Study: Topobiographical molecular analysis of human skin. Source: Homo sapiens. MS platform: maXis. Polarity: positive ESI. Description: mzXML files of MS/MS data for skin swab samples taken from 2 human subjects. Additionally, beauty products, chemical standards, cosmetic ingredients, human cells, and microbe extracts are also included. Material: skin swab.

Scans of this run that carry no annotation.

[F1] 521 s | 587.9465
|mass/charge|Rel. Int.|
|---|---|
|115.111|299|
|173.153|503|
|233.173|335|
|289.246|335|
|309.201|379|
|553.877|350|
|568.926|299|
|579.393|802|
|579.899|999|
|580.404|561|
|582.949|824|
|583.458|474|
|584.405|496|
|584.460|314|

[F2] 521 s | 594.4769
|mass/charge|Rel. Int.|
|---|---|
|173.154|72|
|233.174|58|
|269.725|66|
|568.932|89|
|582.948|105|
|583.446|81|
|583.953|108|
|590.893|136|
|591.013|63|
|591.391|238|
|591.461|961|
|591.965|999|
|592.467|552|
|592.966|195|

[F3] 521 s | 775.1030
|mass/charge|Rel. Int.|
|---|---|
|115.111|298|
|117.091|226|
|173.154|773|
|174.157|123|
|231.195|208|
|233.173|256|
|269.721|108|
|289.235|122|
|298.739|201|
|301.217|122|
|772.078|812|
|772.581|999|
|773.082|552|
|773.581|195|

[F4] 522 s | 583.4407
|mass/charge|Rel. Int.|
|---|---|
|115.111|40|
|173.154|98|
|214.155|67|
|243.176|58|
|272.197|45|
|301.218|36|
|571.412|97|
|571.914|150|
|572.416|74|
|579.926|561|
|580.428|999|
|580.928|653|
|581.430|188|
|581.932|50|

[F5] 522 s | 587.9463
|mass/charge|Rel. Int.|
|---|---|
|115.111|255|
|173.154|384|
|175.131|190|
|231.197|291|
|233.173|158|
|251.165|259|
|307.109|174|
|579.398|999|
|579.898|631|
|580.404|255|
|582.949|388|
|583.449|384|
|584.420|283|
|584.903|194|

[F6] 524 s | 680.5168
|mass/charge|Rel. Int.|
|---|---|
|226.954|139|
|251.052|155|
|327.079|432|
|328.080|231|
|365.139|865|
|383.144|739|
|439.205|693|
|440.209|235|
|495.267|210|
|608.399|147|
|663.455|999|
|664.458|508|
|665.456|151|
|666.453|214|

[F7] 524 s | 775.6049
|mass/charge|Rel. Int.|
|---|---|
|115.112|372|
|117.091|367|
|159.137|115|
|173.153|707|
|231.196|295|
|233.175|234|
|269.718|182|
|289.237|134|
|298.739|145|
|772.081|664|
|772.582|999|
|773.082|571|
|773.585|213|
|774.083|126|

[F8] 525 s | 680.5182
|mass/charge|Rel. Int.|
|---|---|
|251.046|101|
|327.076|280|
|337.104|95|
|365.135|235|
|383.140|310|
|384.145|136|
|439.203|365|
|440.205|209|
|495.263|251|
|496.272|152|
|607.390|130|
|663.452|999|
|664.457|359|
|665.461|223|

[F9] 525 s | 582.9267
|mass/charge|Rel. Int.|
|---|---|
|115.112|69|
|117.091|49|
|173.154|91|
|214.154|83|
|231.195|43|
|243.176|101|
|272.197|61|
|429.282|52|
|571.413|161|
|571.914|171|
|572.416|60|
|579.925|928|
|580.427|999|
|580.929|512|

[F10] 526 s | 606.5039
|mass/charge|Rel. Int.|
|---|---|
|115.114|397|
|117.091|296|
|173.154|510|
|175.130|377|
|233.174|346|
|242.189|275|
|269.722|275|
|298.742|255|
|305.738|367|
|356.787|265|
|386.316|255|
|568.927|346|
|597.952|999|
|598.465|815|

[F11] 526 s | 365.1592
|mass/charge|Rel. Int.|
|---|---|
|243.095|999|
|244.105|869|
|345.218|565|
|347.301|826|

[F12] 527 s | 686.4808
|mass/charge|Rel. Int.|
|---|---|
|173.114|678|
|175.133|714|
|231.164|999|
|238.254|714|
|290.244|714|
|299.241|678|
|333.179|714|
|439.190|714|
|440.220|714|
|441.208|714|
|603.505|785|
|617.503|785|
|627.520|749|
|653.477|892|

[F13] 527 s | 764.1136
|mass/charge|Rel. Int.|
|---|---|
|115.111|283|
|117.091|392|
|173.153|999|
|174.157|147|
|175.134|160|
|217.178|191|
|231.195|747|
|233.174|317|
|249.206|262|
|289.237|150|
|291.216|273|
|407.297|249|
|581.443|157|
|762.556|181|

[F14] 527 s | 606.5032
|mass/charge|Rel. Int.|
|---|---|
|115.112|337|
|117.091|306|
|173.154|346|
|231.196|147|
|233.171|156|
|269.718|206|
|298.737|253|
|357.283|140|
|597.954|999|
|598.455|855|
|598.957|297|
|599.457|172|
|600.444|225|
|600.929|178|

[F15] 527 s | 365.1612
|mass/charge|Rel. Int.|
|---|---|
|132.986|874|
|151.099|916|
|164.074|874|
|243.102|624|
|247.171|874|
|254.086|999|
|322.266|833|
|350.133|958|

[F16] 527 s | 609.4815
|mass/charge|Rel. Int.|
|---|---|
|115.112|118|
|117.091|106|
|173.154|231|
|231.194|106|
|243.177|89|
|597.951|214|
|598.455|430|
|598.958|110|
|600.434|103|
|600.937|135|
|606.469|685|
|606.970|999|
|607.472|433|
|607.972|166|

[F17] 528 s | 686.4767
|mass/charge|Rel. Int.|
|---|---|
|144.119|574|
|145.129|574|
|148.113|468|
|224.177|489|
|280.271|468|
|281.234|468|
|283.174|553|
|384.145|616|
|385.142|681|
|422.380|468|
|665.467|999|
|666.468|532|
|683.989|489|
|684.622|574|

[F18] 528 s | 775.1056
|mass/charge|Rel. Int.|
|---|---|
|115.111|224|
|117.092|100|
|173.154|604|
|175.131|145|
|231.196|351|
|233.175|266|
|269.718|166|
|289.238|210|
|298.738|134|
|327.761|125|
|772.079|836|
|772.580|999|
|773.083|575|
|773.587|157|

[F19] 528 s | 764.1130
|mass/charge|Rel. Int.|
|---|---|
|115.110|535|
|117.089|381|
|173.153|999|
|174.156|524|
|175.132|222|
|231.195|803|
|232.194|279|
|289.237|517|
|291.213|238|
|347.279|200|
|349.262|264|
|405.321|222|
|407.300|256|
|465.341|200|

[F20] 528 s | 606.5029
|mass/charge|Rel. Int.|
|---|---|
|115.111|113|
|117.091|139|
|173.154|367|
|231.193|97|
|233.173|149|
|269.719|185|
|298.745|113|
|299.739|69|
|301.213|77|
|597.955|999|
|598.460|698|
|598.957|127|
|600.434|218|
|600.935|179|

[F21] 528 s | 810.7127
|mass/charge|Rel. Int.|
|---|---|
|145.122|999|
|146.125|205|
|217.179|370|
|218.182|84|
|289.237|639|
|290.239|64|
|361.294|200|
|433.351|165|
|505.405|66|
|577.465|69|
|649.520|79|
|721.577|78|
|793.643|289|
|794.635|118|

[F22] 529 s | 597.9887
|mass/charge|Rel. Int.|
|---|---|
|115.110|243|
|117.089|538|
|173.153|999|
|231.197|523|
|232.200|202|
|233.177|445|
|243.173|217|
|269.717|207|
|270.217|367|
|298.739|290|
|299.249|233|
|309.229|259|
|327.756|342|
|539.912|202|

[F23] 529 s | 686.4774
|mass/charge|Rel. Int.|
|---|---|
|149.058|317|
|155.007|317|
|181.157|428|
|192.140|349|
|229.197|396|
|378.211|349|
|384.150|476|
|441.198|349|
|484.308|333|
|601.475|349|
|610.416|349|
|666.465|999|
|684.331|396|
|684.621|396|

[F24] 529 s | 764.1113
|mass/charge|Rel. Int.|
|---|---|
|115.110|453|
|117.092|296|
|173.153|999|
|175.134|311|
|231.195|800|
|232.201|151|
|233.174|202|
|249.206|169|
|289.238|600|
|291.223|187|
|347.281|214|
|365.290|154|
|407.296|172|
|465.336|163|

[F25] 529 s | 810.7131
|mass/charge|Rel. Int.|
|---|---|
|145.123|999|
|146.125|96|
|217.180|333|
|289.237|423|
|290.239|73|
|361.293|181|
|433.351|113|
|434.355|39|
|505.410|71|
|506.411|45|
|577.464|59|
|649.524|56|
|793.639|152|
|794.642|100|

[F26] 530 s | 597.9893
|mass/charge|Rel. Int.|
|---|---|
|115.112|675|
|173.153|999|
|175.132|202|
|231.195|720|
|233.175|255|
|243.176|213|
|269.718|476|
|272.197|171|
|289.239|308|
|298.740|358|
|299.240|223|
|327.761|242|
|356.781|171|
|405.322|273|

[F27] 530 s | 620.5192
|mass/charge|Rel. Int.|
|---|---|
|173.151|273|
|231.194|273|
|289.230|283|
|307.778|264|
|484.846|254|
|505.385|302|
|609.411|471|
|611.971|424|
|612.472|754|
|616.931|462|
|617.427|999|
|617.800|405|
|617.940|547|
|618.939|490|

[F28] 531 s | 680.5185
|mass/charge|Rel. Int.|
|---|---|
|251.046|81|
|327.078|292|
|328.077|116|
|383.141|405|
|384.143|118|
|439.204|388|
|440.208|232|
|441.211|74|
|495.265|120|
|496.270|87|
|607.393|64|
|663.455|999|
|664.456|356|
|665.460|159|

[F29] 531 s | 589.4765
|mass/charge|Rel. Int.|
|---|---|
|115.112|397|
|117.091|207|
|159.137|154|
|173.153|999|
|174.154|180|
|175.135|400|
|231.196|351|
|233.175|475|
|291.216|187|
|349.261|134|
|407.298|144|
|408.299|121|
|465.340|137|
|581.432|124|

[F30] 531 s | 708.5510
|mass/charge|Rel. Int.|
|---|---|
|251.046|126|
|327.079|333|
|328.079|132|
|383.139|628|
|384.144|269|
|439.202|749|
|440.207|239|
|495.267|375|
|496.266|194|
|607.396|115|
|663.452|999|
|664.456|406|
|665.463|86|
|666.458|100|
